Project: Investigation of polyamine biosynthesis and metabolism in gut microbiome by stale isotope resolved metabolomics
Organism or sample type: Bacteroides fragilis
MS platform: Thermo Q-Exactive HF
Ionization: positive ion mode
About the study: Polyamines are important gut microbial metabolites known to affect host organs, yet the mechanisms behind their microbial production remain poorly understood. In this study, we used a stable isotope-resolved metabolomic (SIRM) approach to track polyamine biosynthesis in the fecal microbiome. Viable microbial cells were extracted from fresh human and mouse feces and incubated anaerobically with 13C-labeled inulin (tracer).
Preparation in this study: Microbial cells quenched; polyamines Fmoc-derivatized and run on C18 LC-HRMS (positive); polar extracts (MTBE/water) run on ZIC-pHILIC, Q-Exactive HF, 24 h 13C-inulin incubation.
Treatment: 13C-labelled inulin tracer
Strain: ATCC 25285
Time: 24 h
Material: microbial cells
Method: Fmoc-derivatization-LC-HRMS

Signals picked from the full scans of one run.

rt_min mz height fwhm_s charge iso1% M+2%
9.98 683.3417 1.7e6 10 - - -
9.98 102.0917 1.4e6 6 - - -
9.98 196.5624 8.3e5 10 - - -
9.99 302.2690 1.9e6 8 1 28 -
9.99 481.2334 1.3e6 8 - - -
9.99 433.1437 1.1e6 21 1 25 -
9.99 746.7946 7.6e5 9 - - -
10.01 299.2582 1.2e6 9 - - -
10.01 407.1278 1.1e6 11 2 72 -
10.01 281.2476 9.5e5 9 - - -
10.02 234.5694 9.6e5 21 - - -
10.02 297.0826 8.8e5 8 - - -
10.03 237.5887 3.7e6 24 - - -
10.03 173.0445 2.9e6 8 - - -
10.03 373.1052 1.2e6 7 1 34 -
10.03 410.3993 1.0e6 9 1 33 -
10.04 351.1227 5.3e6 7 1 22 -
10.04 118.0865 4.2e6 5 - - -
10.04 258.2429 2.4e6 11 1 25 -
10.04 304.8727 1.1e6 2 - - -
10.05 209.0867 2.7e6 30 - - -
10.05 110.0203 2.4e6 12 - - -
10.05 598.2909 9.8e5 8 1 45 -
10.06 512.4677 1.8e6 9 1 37 -
10.07 376.1390 8.9e5 14 - - -
10.07 304.8685 7.9e5 3 - - -
10.09 90.0555 1.3e6 10 - - -
10.10 217.5772 3.5e6 33 - - -
10.11 209.5881 9.2e5 25 2 41 -
10.11 89.0796 8.2e5 102 - - -
10.12 79.0185 1.7e6 7 - - -
10.13 214.5727 1.9e6 5 - - -
10.13 443.2067 1.1e6 10 - - -
10.13 88.0237 7.6e5 4 - - -
10.14 98.5125 5.4e6 10 - - -
10.14 467.2544 9.6e5 10 1 32 -
10.20 102.0343 6.1e6 4 - - -
10.20 308.2221 1.5e6 8 1 22 -
10.20 97.9918 1.3e6 25 - - -
10.21 200.2010 3.2e6 8 - - -
10.23 584.4524 2.9e6 9 1 40 11
10.23 457.3678 1.8e6 9 1 34 -
10.23 439.3573 1.2e6 9 - - -
10.24 193.1014 1.2e6 11 - - -
10.24 88.0237 8.7e5 6 - - -
10.25 439.1655 7.6e6 8 1 32 5
10.25 79.0185 1.3e6 15 - - -
10.25 281.1386 8.8e5 9 - - -
10.25 104.0710 8.2e5 10 - - -
10.25 483.1521 7.6e5 11 - - -
10.28 926.3463 8.2e5 10 1 63 34
10.30 416.2334 3.4e6 9 1 31 6
10.31 882.3202 9.4e5 8 1 57 30
10.32 118.0654 1.7e6 20 - - -
10.32 106.0689 1.3e6 8 - - -
10.32 89.0425 1.2e6 8 - - -
10.32 209.0596 1.1e6 39 - - -
10.32 482.6505 1.0e6 10 1 28 -
10.32 386.1614 9.5e5 8 - - -
10.32 350.1187 8.2e5 7 - - -
10.32 91.0281 8.0e5 44 - - -
10.33 390.0585 1.5e6 10 1 26 46
10.33 213.0641 7.8e5 9 - - -
10.35 102.0343 8.1e6 11 - - -
10.35 111.0395 7.3e6 11 - - -
10.35 94.0456 2.2e6 45 - - -
10.35 204.0589 2.0e6 7 2 31 -
10.35 114.0917 2.0e6 22 - - -
10.35 136.0759 1.9e6 7 1 10 -
10.35 167.0129 1.7e6 13 - - -
10.35 122.5474 9.6e5 4 - - -
10.35 358.1438 8.1e5 8 1 22 -
10.35 185.0235 7.6e5 50 - - -
10.37 146.1177 9.8e5 10 - - -
10.39 417.2961 3.1e6 19 1 26 16
10.39 81.5212 1.2e6 31 - - -
10.39 566.4419 8.5e5 9 1 36 -
10.40 456.4412 1.0e6 9 1 40 -
10.41 113.9640 3.1e6 24 - - -
10.41 309.2062 8.5e5 12 - - -
10.42 342.2493 1.2e6 16 - - -
10.43 110.0204 5.0e6 27 - - -
10.43 82.5377 2.4e6 36 - - -
10.43 130.1592 2.3e6 145 - - -
10.43 125.9865 2.2e6 44 - - -
10.43 673.2659 2.0e6 8 1 40 14
10.43 437.3741 8.0e5 8 1 29 -
10.46 690.3175 2.6e6 9 1 43 14
10.46 208.5623 1.2e6 32 2 21 -
10.46 342.5837 8.6e5 13 1 14 -
10.47 255.2320 1.4e6 33 1 23 -
10.47 143.9970 1.2e6 53 - - -
10.47 233.0599 8.1e5 30 - - -
10.48 237.2215 1.0e6 32 - - -
10.49 184.1123 8.8e5 12 - - -
10.51 98.5125 7.7e6 25 - - -
10.51 113.9640 3.5e6 4 - - -
10.52 114.0917 1.8e6 10 - - -
10.53 123.0406 1.3e6 56 - - -
10.53 327.0782 1.3e6 9 1 18 -
